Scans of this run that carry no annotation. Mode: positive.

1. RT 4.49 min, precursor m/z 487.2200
   mass/charge      Abundance
=============================
      141.0695             70
      145.0999             55
      159.0793             79
      165.0692             72
      169.0989             67
      173.0968            100
      179.0828             84
      183.0784             56
      187.1096             67
      192.0923             62
      194.1058             63
      195.1112             64
      197.1310             59
      206.1091             66
      207.1138             94
      208.1219             69
      211.1068             65
      225.1262             99

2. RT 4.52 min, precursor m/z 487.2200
   mass/charge      Abundance
=============================
      315.1561              3
      409.1989              5
      427.2106             52
      428.2125              9
      437.1930              5
      441.2257              3
      443.2401             18
      444.2422              4
      451.2104             11
      469.2209            100
      470.2232             15

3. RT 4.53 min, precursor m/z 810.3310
   mass/charge      Abundance
=============================
      453.1903              5
      493.1843              7
      511.1902              6
      533.2001             19
      535.1955              5
      553.1921              6
      553.2139              5
      613.2309              7
      615.2462              5
      673.2510             89
      674.2543             19
      715.2613            100
      716.2668             20
      733.2722             63
      734.2759             20
      775.2808             17
      776.2903              6
      810.3322              4

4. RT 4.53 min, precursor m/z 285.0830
   mass/charge      Abundance
=============================
       93.0588             20
      164.0519             12
      166.0698             15
      182.0720             13
      183.0856             12
      197.0282             78
      198.0261             34
      198.0372            100
      199.0391             27
      213.0445             20
      213.0520             13
      214.0524             34
      241.0714             12
      242.0454             12
      243.0434             12
      243.0587             75
      244.0598             23
      269.0690             12

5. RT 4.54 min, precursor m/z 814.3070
   mass/charge      Abundance
=============================
      155.0676            100
      263.0995             16
      269.1159             16
      307.1313             23
      323.1176             23
      325.1348             18
      329.1456             17
      331.1168             27
      333.1432             26
      339.1566             16
      402.1714             18
      435.1497             17
      439.1738             20
      493.1492             19
      495.1611             17
      501.1694             17
      511.1618             19
      513.1626             21

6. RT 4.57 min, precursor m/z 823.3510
   mass/charge      Abundance
=============================
      603.2069              1
      773.3049              3
      774.3045              1
      787.3192              2
      788.3214              1
      789.3350              1
      805.3309             20
      806.3336              5
      807.3383              1
      823.3419            100

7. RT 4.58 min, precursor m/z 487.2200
   mass/charge      Abundance
=============================
      289.1437             11
      301.1405             11
      321.1841             14
      349.1783             16
      351.1939             12
      363.1927             15
      381.2014             12
      391.1874             21
      409.2009             31
      419.1833             11
      427.2095             49
      428.2110             12
      441.2245             46
      442.2273             18
      443.2427             23
      451.2100             17
      469.2217            100
      470.2243             21

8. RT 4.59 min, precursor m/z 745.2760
   mass/charge      Abundance
=============================
      345.1100              6
      347.1250              6
      355.1512             12
      383.1475            100
      384.1502             11
      391.1152             10
      395.1495              9
      405.1310             11
      423.1432              9
      433.1283             36
      434.1289              8
      451.1366             15
      465.1481              6
      465.1910              9
      469.1460             21
      493.1499             16
      511.1547              5
      569.2025              5

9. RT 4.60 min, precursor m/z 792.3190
   mass/charge      Abundance
=============================
      155.0606              8
      155.0707             14
      277.1233             12
      281.1185              7
      295.1317             23
      305.1161             12
      309.1462              7
      323.1248            100
      324.1269             12
      337.1389             12
      341.1371             12
      351.1257             10
      355.1517             29
      365.1333              9
      369.1328             32
      439.1723              8
      601.2164              9
      601.2339             11

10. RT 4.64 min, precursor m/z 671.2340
   mass/charge      Abundance
=============================
      383.1469             52
      391.1153             15
      405.1324             15
      423.1437             12
      433.1255             27
      433.1370             11
      434.1284              9
      451.1378             38
      452.1437              8
      465.1516              8
      465.1895             20
      469.1474             32
      493.1490             65
      494.1523             13
      511.1587             35
      569.2009             11
      611.2106             16
      671.2355            100

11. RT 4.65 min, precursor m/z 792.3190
   mass/charge      Abundance
=============================
      155.0656             14
      323.1266             28
      337.1415              8
      355.1564             18
      369.1241             19
      369.1395              7
      383.1390              7
      383.1527             11
      401.1529             24
      439.1707             11
      471.2011             19
      499.1958             21
      511.1631             14
      513.1727             17
      601.2286            100
      602.2310             29
      603.2269              7
      753.2429              7

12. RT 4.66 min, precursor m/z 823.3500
   mass/charge      Abundance
=============================
      317.1045             43
      333.1110             40
      347.1227             40
      349.1098             44
      355.1507             65
      365.1302             58
      373.1085             36
      383.1388             92
      383.1562             81
      384.1472             35
      395.1502             33
      405.1282             48
      409.1238             36
      433.1215             84
      441.1453             41
      451.1393            100
      465.1494             56
      483.1581             37

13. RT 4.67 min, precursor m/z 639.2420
   mass/charge      Abundance
=============================
      206.1080             59
      207.1149             47
      235.1055             76
      249.1253            100
      261.1248             40
      267.1341             44
      271.1090             39
      277.1222             48
      285.1266             55
      286.1300             41
      287.1037             85
      288.1109             39
      303.1372             45
      312.1122             46
      313.1193             53
      327.1315             45
      345.1450             57
      383.1268             69

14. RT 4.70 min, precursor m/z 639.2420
   mass/charge      Abundance
=============================
      331.1313             15
      345.1461             16
      355.1518              9
      373.1435             13
      401.1362             52
      415.1519            100
      416.1559             15
      433.1631             12
      461.1573             36
      479.1688             60
      480.1695             13
      483.2039              8
      497.1790             49
      498.1784              9
      561.2104              8
      579.2216             20
      597.2319             14
      639.2444             74

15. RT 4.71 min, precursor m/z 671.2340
   mass/charge      Abundance
=============================
      305.1104             25
      319.1272             36
      335.1155             45
      335.1295             45
      345.1104             35
      347.1319             28
      349.1014             41
      355.1485             60
      365.1319             34
      377.1344             39
      383.1469            100
      391.1122             33
      423.1534             25
      433.1255             88
      434.1284             26
      469.1520             31
      493.1472             28
      610.2095             75

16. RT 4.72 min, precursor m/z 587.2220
   mass/charge      Abundance
=============================
      221.1327             50
      235.1435            100
      235.1547             32
      238.0951             27
      247.1112             28
      248.1182             29
      251.1044             47
      253.1582             36
      263.1055             26
      263.1398             62
      277.1156             26
      285.1230             27
      287.1411             33
      299.1360             25
      303.1747             33
      327.1305             43
      331.1390             32
      331.1642             39

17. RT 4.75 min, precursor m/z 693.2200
   mass/charge      Abundance
=============================
      383.1475              8
      391.1163             17
      405.1314             19
      423.1442              9
      433.1259             31
      451.1366             44
      459.1778             19
      465.1542             13
      469.1473             12
      487.1708             32
      488.1751             10
      493.1475             42
      494.1563              8
      511.1593             27
      573.1777             10
      591.1856             30
      592.1857              8
      693.2188            100

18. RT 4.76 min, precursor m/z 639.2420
   mass/charge      Abundance
=============================
      277.1175             23
      295.1255             27
      323.1310             28
      331.1306             37
      345.1443             53
      345.1554             32
      346.1516             21
      355.1337             25
      373.1448             28
      374.1482             29
      401.1355             47
      403.1483             21
      415.1308             22
      415.1523            100
      419.1561             28
      461.1533             34
      479.1676             31
      497.1830             24

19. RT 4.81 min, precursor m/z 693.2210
   mass/charge      Abundance
=============================
      345.1096              7
      391.1158             10
      395.1487              9
      405.1322             21
      433.1275             41
      451.1365             40
      459.1765             19
      465.1516             19
      469.1441             23
      487.1738             39
      488.1710              8
      493.1483             35
      511.1597             29
      573.1752             15
      591.1847             31
      592.1963              8
      633.1979             12
      693.2209            100

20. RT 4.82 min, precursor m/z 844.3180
   mass/charge      Abundance
=============================
      383.1498             15
      405.1285             31
      433.1295             22
      451.1331             18
      459.1734             19
      465.1554             13
      487.1752             45
      493.1432             26
      511.1528             17
      511.1682             12
      591.1829             12
      633.1963             17
      647.2111             14
      693.2202            100
      694.2249             26
      743.2452             12
      767.2695             18
      803.3287             13

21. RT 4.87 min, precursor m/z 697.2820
   mass/charge      Abundance
=============================
      365.1324             10
      383.1515             17
      401.1376             11
      433.1638             22
      461.1576             44
      462.1610             13
      479.1703             84
      480.1732             19
      497.1812             47
      515.1931             11
      579.2252             12
      583.2506             18
      597.2330             16
      679.2459             19
      679.2739            100
      680.2501             11
      680.2751             27
      680.2930             11

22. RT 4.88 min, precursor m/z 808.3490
   mass/charge      Abundance
=============================
      433.1268             36
      447.1434             18
      461.1240             26
      465.1543             27
      475.1372             27
      479.1342             28
      483.1633             33
      493.1495            100
      494.1503             27
      511.1594             85
      511.1776             19
      512.1565             18
      529.1700             19
      593.2025             16
      611.2047             20
      611.2189             39
      612.2231             17
      755.2962             32

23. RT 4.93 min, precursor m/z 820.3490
   mass/charge      Abundance
=============================
      515.1901              4
      529.2068              8
      547.2163             78
      548.2194             15
      579.2448              7
      589.2266              3
      651.2452             70
      652.2466             18
      653.2495              3
      671.2371              4
      683.2781              9
      684.2745              4
      711.2711             13
      712.2756              4
      753.2783              4
      787.2858             16
      788.2878              3
      820.3411            100

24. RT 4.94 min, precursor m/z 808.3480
   mass/charge      Abundance
=============================
      365.1238             35
      419.1185             27
      433.1211             46
      434.1307             32
      447.1424             32
      449.1566             31
      451.1420             45
      465.1430             30
      465.1588             40
      469.1488             29
      475.1334             49
      479.1304             56
      483.1653             87
      493.1492            100
      511.1562             97
      512.1651             51
      611.2189             51
      755.2856             32

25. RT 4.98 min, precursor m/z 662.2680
   mass/charge      Abundance
=============================
      480.1679              9
      481.1858             20
      489.2038             36
      490.2154             10
      507.2010             21
      525.2111             93
      526.2123             24
      541.2038             14
      549.2103            100
      550.2126             21
      585.2344             14
      603.2244             33
      645.2350             17

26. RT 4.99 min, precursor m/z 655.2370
   mass/charge      Abundance
=============================
      389.1263             27
      407.1519             16
      425.1573             11
      435.1457             42
      445.1254             16
      449.1495             14
      450.1633             27
      450.1812             13
      467.1630             15
      467.1818             12
      477.1502             45
      477.1722             11
      495.1643             58
      513.1683             79
      537.1651             12
      595.2125            100
      596.2221             45
      655.2455             93

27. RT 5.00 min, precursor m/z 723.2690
   mass/charge      Abundance
=============================
      279.1364             28
      307.1287             17
      311.1628             20
      325.1454             22
      329.1487             17
      335.1248             16
      339.1519             17
      343.1499             21
      349.1419             19
      385.1461             40
      385.1649             32
      403.1535             35
      413.1331             25
      463.1715             41
      523.1951             21
      549.2083            100
      550.2158             22
      627.2242             54

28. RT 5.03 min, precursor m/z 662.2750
   mass/charge      Abundance
=============================
      471.1977              1
      489.2116              2
      490.2124              1
      525.2120              6
      526.2185              1
      541.2104              1
      549.2112              4
      550.2148              1
      585.2097              1
      645.2121              1
      645.2426              1
      662.2820            100

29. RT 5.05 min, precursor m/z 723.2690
   mass/charge      Abundance
=============================
      385.1631             11
      445.1619             13
      463.1710             20
      481.1867              8
      521.2140              8
      523.2000             11
      549.2110            100
      550.2109             19
      585.2129             40
      586.2175             13
      627.2224             37
      628.2299             10
      645.2355             58
      646.2326             24
      646.2541              7
      663.2419             29
      664.2399              7
      723.2708             15

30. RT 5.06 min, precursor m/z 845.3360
   mass/charge      Abundance
=============================
      423.1459             28
      434.1188             23
      449.1414             23
      451.0966             20
      479.1360             52
      483.1649             41
      493.1450             66
      494.1463             46
      497.1454             21
      511.1513             67
      515.1939             22
      529.1520             19
      529.1762             63
      553.1555             26
      571.1568             23
      751.3005            100
      752.2977             34
      811.2975             20

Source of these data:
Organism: Swietenia macrophylla
Mass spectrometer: Xevo G2-S QTof
Material: leaves
Extract: dichloromethane extract, C18 SPE cleaned
Method: UPLC Xevo G2-S QTof, ESI positive, DDA, BEH C18
Title: Propagating annotations of molecular networks using isolated standard: The case study of the Swietenia macrophylla
